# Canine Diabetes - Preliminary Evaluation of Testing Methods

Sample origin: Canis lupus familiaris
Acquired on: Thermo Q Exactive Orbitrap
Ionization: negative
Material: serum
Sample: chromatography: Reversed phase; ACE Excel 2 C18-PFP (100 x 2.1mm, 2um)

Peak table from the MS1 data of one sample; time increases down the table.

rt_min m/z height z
0.65 128.9597 2.3e5 -
0.65 895.3419 2.1e5 -
0.65 897.8182 1.9e5 1
0.65 931.8107 1.8e5 -
0.65 863.8256 1.6e5 -
0.65 698.8666 1.6e5 -
0.65 659.8605 1.5e5 -
0.65 876.8223 1.5e5 -
0.65 456.8635 1.3e5 -
0.65 965.8035 1.2e5 -
0.65 625.8686 1.1e5 1
0.65 320.8884 9.6e4 -
0.65 298.9063 9.6e4 -
0.65 208.9374 8.7e4 -
0.65 728.3515 8.2e4 -
0.65 524.8500 8.1e4 -
0.65 742.8496 7.7e4 -
0.65 232.9349 2.9e5 -
0.65 113.9808 1.5e5 -
0.65 98.9556 1.3e5 -
0.66 850.8190 4.8e5 -
0.66 312.8765 2.7e5 -
0.66 685.8664 2.0e5 -
0.66 704.8153 6.3e5 -
0.66 244.8881 4.1e5 -
0.66 304.9035 4.0e5 -
0.66 772.8034 3.4e5 -
0.66 236.9160 3.3e5 -
0.66 148.9437 2.0e5 -
0.66 176.9006 1.7e5 -
0.66 616.7706 6.1e5 -
0.66 146.9467 5.1e5 -
0.66 494.8185 3.7e5 -
0.66 284.8456 2.6e5 -
0.66 154.9188 1.9e5 -
0.66 234.8592 1.5e5 -
0.66 236.8564 1.1e5 -
0.67 542.7479 6.3e5 -
0.67 538.7540 6.2e5 -
0.67 610.7356 5.6e5 -
0.67 484.7892 5.3e5 -
0.67 656.6687 5.2e5 -
0.67 666.6979 5.1e5 -
0.67 426.8302 4.9e5 -
0.67 606.7414 4.6e5 -
0.67 668.6940 4.4e5 -
0.67 596.7132 4.0e5 -
0.67 602.7030 2.8e5 -
0.67 660.6645 2.0e5 -
0.67 312.8637 1.7e5 -
0.67 544.7450 1.6e5 -
0.67 654.6727 1.6e5 -
0.67 314.8610 1.2e5 -
0.67 592.6746 5.0e5 -
0.67 648.6368 4.9e5 -
0.67 658.6658 4.8e5 -
0.67 528.7259 4.8e5 -
0.67 646.6412 4.4e5 -
0.67 206.9725 3.9e5 -
0.67 586.6859 3.8e5 -
0.67 650.6350 3.3e5 -
0.67 476.7575 2.8e5 -
0.67 292.8521 2.8e5 -
0.67 716.6246 2.7e5 -
0.67 534.7154 2.6e5 -
0.67 822.5127 2.1e5 -
0.67 585.6640 2.0e5 -
0.67 714.6284 1.7e5 -
0.67 418.7987 1.7e5 -
0.67 832.5397 1.5e5 -
0.67 834.5382 1.4e5 -
0.67 370.8226 1.4e5 -
0.67 718.6215 1.4e5 -
0.67 766.5494 1.3e5 -
0.67 360.8406 1.0e5 -
0.67 498.7676 9.4e4 -
0.67 576.6573 3.8e5 -
0.67 350.8111 3.6e5 -
0.67 150.9828 3.1e5 -
0.67 706.5970 3.0e5 1
0.67 704.6021 2.6e5 -
0.67 824.5121 2.2e5 -
0.67 608.6322 1.8e5 -
0.67 744.4946 1.8e5 -
0.67 619.6583 1.6e5 -
0.67 614.6415 1.6e5 -
0.67 677.6184 1.6e5 -
0.67 526.6834 1.6e5 -
0.67 583.6658 1.5e5 -
0.67 615.6410 1.5e5 -
0.67 820.5109 1.5e5 -
0.67 826.5112 1.5e5 -
0.67 700.5672 1.4e5 -
0.67 644.6339 1.4e5 -
0.67 764.5543 1.3e5 -
0.67 671.6020 1.2e5 -
0.67 612.6450 1.2e5 -
0.67 725.5450 1.1e5 -
0.67 213.0855 9.2e4 -
0.68 628.5792 6.1e5 1
0.68 524.6867 6.0e5 -
0.68 806.4548 5.5e5 -
0.68 408.7697 4.3e5 -
0.68 636.6120 4.2e5 1
0.68 584.6446 3.3e5 -
0.68 224.8650 3.1e5 -
0.68 609.6286 2.6e5 1
0.68 613.6445 2.2e5 -
0.68 691.5529 2.0e5 -
0.68 667.5870 2.0e5 -
0.68 400.7376 1.9e5 -
0.68 654.5374 1.8e5 -
0.68 595.5831 1.8e5 -
0.68 810.4813 1.8e5 -
0.68 468.7255 1.7e5 -
0.68 550.6711 1.7e5 -
0.68 158.9785 1.7e5 -
0.68 673.5994 1.7e5 -
0.68 565.6060 1.5e5 -
0.68 643.6211 1.5e5 -
0.68 601.5975 1.5e5 -
0.68 503.6314 1.5e5 -
0.68 596.5802 1.5e5 -
0.68 661.5756 1.4e5 -
0.68 681.5204 1.4e5 -
0.68 721.5285 1.2e5 -
0.68 652.6343 1.2e5 -
0.68 740.4764 1.2e5 -
0.68 552.6693 1.1e5 -
0.68 818.4884 1.0e5 -
0.68 734.4667 9.9e4 -
0.68 727.5441 9.5e4 -
0.68 739.4767 9.1e4 -
0.68 518.6980 4.3e5 -
0.68 686.5389 4.2e5 1
0.68 814.4814 3.9e5 -
0.68 626.5834 3.7e5 1
0.68 808.4561 2.7e5 -
0.68 566.5832 2.5e5 -
0.68 507.6477 2.3e5 -
0.68 633.5939 2.3e5 -
0.68 663.5721 2.2e5 1
0.68 575.6355 2.1e5 -
0.68 176.9621 2.0e5 -
0.68 800.4586 1.9e5 -
0.68 342.7788 1.9e5 -
0.68 594.5834 1.9e5 -
0.68 600.6039 1.8e5 -
0.68 476.7116 1.8e5 -
0.68 624.5610 1.7e5 -
0.68 756.5230 1.6e5 -
0.68 754.5303 1.6e5 -
0.68 693.5487 1.6e5 -
0.68 683.5199 1.5e5 -
0.68 666.5925 1.5e5 -
0.68 692.5548 1.4e5 -
0.68 651.5443 1.4e5 -
0.68 515.6785 1.3e5 -
0.68 606.6078 1.1e5 -
0.68 812.4849 3.9e5 -
0.68 816.4863 2.7e5 -
0.68 690.5364 2.6e5 -
0.68 603.6153 2.2e5 -
0.68 662.5717 2.0e5 -
0.68 632.5742 1.9e5 -
0.68 652.5412 1.8e5 -
0.68 668.5877 1.6e5 -
0.68 551.6692 1.5e5 -
0.68 544.6573 1.2e5 -
0.68 842.4682 1.2e5 -
0.68 582.6016 1.0e5 -
0.69 802.4586 5.6e5 -
0.69 566.6260 4.1e5 -
0.69 696.5689 3.7e5 -
0.69 410.7210 3.6e5 -
0.69 588.5939 3.6e5 -
0.69 698.5652 3.2e5 -
0.69 658.5595 2.3e5 -
0.69 599.5993 2.2e5 -
0.69 604.6127 2.2e5 -
0.69 694.5718 2.1e5 1
0.69 824.4196 2.0e5 -
0.69 746.4958 2.0e5 -
0.69 656.5651 1.6e5 -
0.69 540.6615 1.5e5 -
0.69 828.4584 1.4e5 -
0.69 602.6138 1.4e5 -
0.69 547.6534 1.3e5 -
0.69 704.5058 1.3e5 -
0.69 662.5257 1.2e5 -
0.69 702.5113 1.2e5 -
0.69 219.8774 1.0e5 -
0.69 592.6299 8.2e4 -
0.69 574.6154 5.7e5 -
0.69 468.6795 4.6e5 -
0.69 578.5629 4.4e5 -
0.69 458.6967 4.0e5 -
0.69 288.7688 3.9e5 -
0.69 412.7180 3.2e5 -
0.69 526.6382 2.4e5 -
0.69 605.6139 2.2e5 -
0.69 659.5551 2.2e5 -
0.69 657.5596 2.1e5 -
0.69 625.5612 2.0e5 -
0.69 593.5863 2.0e5 -
0.69 818.4236 2.0e5 -
0.69 408.7244 1.7e5 -
0.69 623.5646 1.7e5 -
0.69 517.6761 1.7e5 -
0.69 708.5920 1.7e5 -
0.69 832.4523 1.7e5 -
0.69 682.5182 1.4e5 -
0.69 862.4091 1.3e5 -
0.69 641.5789 1.3e5 -
0.69 654.5828 1.3e5 -
0.69 745.4934 1.2e5 -
0.69 534.6705 1.2e5 -
0.69 604.5682 1.1e5 -
0.69 675.5721 9.0e4 -
0.69 236.8449 4.6e5 -
0.69 470.6772 4.5e5 -
0.69 508.6691 4.0e5 -
0.69 350.7649 3.8e5 -
0.69 528.6362 3.5e5 -
0.69 516.6555 2.8e5 -
0.69 820.4227 2.7e5 -
0.69 822.4213 2.7e5 -
0.69 538.6650 2.6e5 -
0.69 472.6751 2.6e5 -
0.69 279.8329 2.3e5 -
0.69 356.7568 2.2e5 -
0.69 530.6341 2.2e5 -
0.69 612.5990 2.1e5 1
0.69 606.6527 1.8e5 -
0.69 576.6119 1.6e5 -
0.69 830.4534 1.6e5 -
0.69 142.0121 1.0e5 -
0.69 636.5647 9.7e4 -
0.70 296.8005 6.3e5 -
0.70 164.9094 5.6e5 -
0.70 586.5948 4.9e5 -
0.70 302.8349 4.5e5 -
0.70 304.8322 4.5e5 -
0.70 478.7085 4.2e5 -
0.70 354.7595 4.1e5 -
0.70 362.7910 4.1e5 -
0.70 234.8480 3.9e5 -
0.70 584.5968 3.5e5 -
0.70 594.6262 3.4e5 -
0.70 480.7063 3.4e5 -
0.70 596.6239 3.4e5 -
0.70 360.7937 3.1e5 -
0.70 420.7500 3.0e5 -
0.70 422.7473 2.4e5 -
0.70 364.7882 2.3e5 -
0.70 536.6670 2.2e5 -
0.70 306.8296 2.1e5 -
0.70 466.6826 2.0e5 -
0.70 684.5385 1.9e5 1
0.70 590.5817 1.8e5 -
0.70 414.7153 1.6e5 -
0.70 199.0336 1.6e5 -
0.70 298.7978 1.5e5 -
0.70 602.5689 1.1e5 -
0.70 146.9064 3.2e5 -
0.70 148.9042 3.2e5 -
0.70 244.8767 2.5e5 -
0.70 604.6561 2.2e5 -
0.70 488.7376 1.9e5 -
0.70 418.7529 1.8e5 -
0.70 430.7787 1.7e5 -
0.70 238.8421 1.7e5 -
0.70 482.7039 1.6e5 -
0.70 546.6961 1.5e5 -
0.70 646.5437 1.4e5 -
0.70 490.7344 1.4e5 -
0.70 428.7813 1.4e5 -
0.70 524.6443 1.1e5 -
0.70 603.5703 9.9e4 -
0.70 102.9844 8.9e4 -
0.70 432.7759 7.9e4 -
0.70 161.9938 4.9e5 -
0.70 163.9909 1.7e5 -
0.70 832.5384 1.0e5 -
0.70 207.0509 5.7e5 -
0.70 74.0241 4.2e5 -
0.70 334.1258 4.2e5 -
0.70 125.0244 3.8e5 -
0.70 85.0290 3.8e5 -
0.70 814.3905 2.6e5 -
0.70 649.5258 2.4e5 -
0.70 636.5197 1.5e5 -
0.70 271.9768 1.2e5 -
0.70 572.5722 1.1e5 -
0.71 798.4143 5.7e5 -
0.71 576.5659 4.7e5 -
0.71 678.5047 4.7e5 -
0.71 342.7333 4.6e5 -
0.71 460.6483 4.3e5 -
0.71 812.3929 4.1e5 -
0.71 556.5970 4.0e5 -
0.71 622.5437 4.0e5 -
0.71 448.6677 3.9e5 -
0.71 810.3925 3.6e5 -
0.71 518.6078 3.5e5 -
0.71 574.5677 3.5e5 -
0.71 516.6091 3.2e5 -
0.71 790.4291 3.2e5 -
0.71 520.6053 2.7e5 -
0.71 647.5300 2.6e5 -
0.71 580.5604 2.5e5 -
0.71 674.5117 2.5e5 -
0.71 346.7275 2.2e5 -
0.71 591.5676 2.1e5 -
0.71 738.4628 2.0e5 -
0.71 628.5323 1.5e5 -
0.71 456.6534 1.5e5 -
0.71 694.4785 1.3e5 -
0.71 568.5806 1.3e5 -
0.71 132.8678 4.7e5 -
0.71 676.5086 4.7e5 -
0.71 498.6381 4.6e5 -
0.71 344.7306 4.4e5 -
0.71 100.0037 4.0e5 -
0.71 134.8653 4.0e5 -
0.71 680.5017 3.7e5 -
0.71 400.6922 3.5e5 -
0.71 616.5525 3.4e5 -
0.71 190.0385 3.3e5 -
0.71 228.8133 3.3e5 -
0.71 332.7508 3.3e5 -
0.71 390.7089 3.1e5 -
0.71 458.6511 3.0e5 -
0.71 462.6455 2.9e5 -
0.71 286.8427 2.6e5 -
0.71 508.6225 2.5e5 -
0.71 614.7226 2.1e5 -
0.71 404.6859 2.0e5 -
0.71 398.6953 1.5e5 -
0.71 229.0123 5.8e5 -
0.71 415.7972 5.7e5 -
0.71 492.8139 4.7e5 -
0.71 140.8725 4.2e5 -
0.71 417.7940 4.2e5 -
0.71 402.6892 3.9e5 -
0.71 612.7248 3.9e5 -
0.71 554.7651 3.8e5 -
0.71 473.7556 3.7e5 -
0.71 610.7280 3.7e5 -
0.71 178.0068 3.6e5 -
0.71 475.7531 3.3e5 -
0.71 272.9916 3.1e5 -
0.71 269.9797 3.0e5 -
0.71 340.7367 2.7e5 -
0.71 284.8456 2.5e5 -
0.71 550.7717 2.4e5 -
0.71 79.9565 2.4e5 -
0.71 444.8821 2.3e5 -
0.71 196.0145 2.1e5 -
0.71 274.9890 2.0e5 -
0.71 556.7642 1.9e5 -
0.71 125.0067 1.4e5 -
0.71 327.9379 1.0e5 -
0.72 359.8353 6.4e5 -
0.72 166.8602 5.5e5 -
0.72 148.0616 5.4e5 -
0.72 380.8901 4.9e5 -
0.72 301.8765 4.8e5 -
0.72 224.8189 4.3e5 -
0.72 440.8464 4.2e5 -
0.72 413.8006 3.5e5 -
0.72 307.9122 3.2e5 -
0.72 498.8045 3.0e5 -
0.72 446.8800 3.0e5 -
0.72 243.9181 2.8e5 -
0.72 148.9437 2.6e5 -
0.72 273.0043 2.6e5 -
0.72 330.9652 2.5e5 -
0.72 533.7114 2.5e5 -
0.72 504.8376 2.3e5 -
0.72 204.9057 2.1e5 -
0.72 672.6811 2.0e5 -
0.72 170.9937 1.1e5 -
0.72 168.8574 6.2e5 -
0.72 332.9470 6.0e5 -
0.72 330.9479 5.9e5 -
0.72 328.9656 5.2e5 -
0.72 292.0590 4.6e5 -
0.72 128.0354 4.3e5 -
0.72 249.9534 4.2e5 -
0.72 211.0788 3.8e5 -
0.72 338.9634 3.6e5 -
0.72 313.1132 3.4e5 -
0.72 350.0166 3.1e5 -
0.72 170.8549 2.3e5 -
0.72 340.9603 2.0e5 -
0.72 357.1036 1.2e5 -
0.72 206.9022 1.1e5 -
0.72 146.0589 5.4e5 -
0.72 283.0011 4.1e5 -
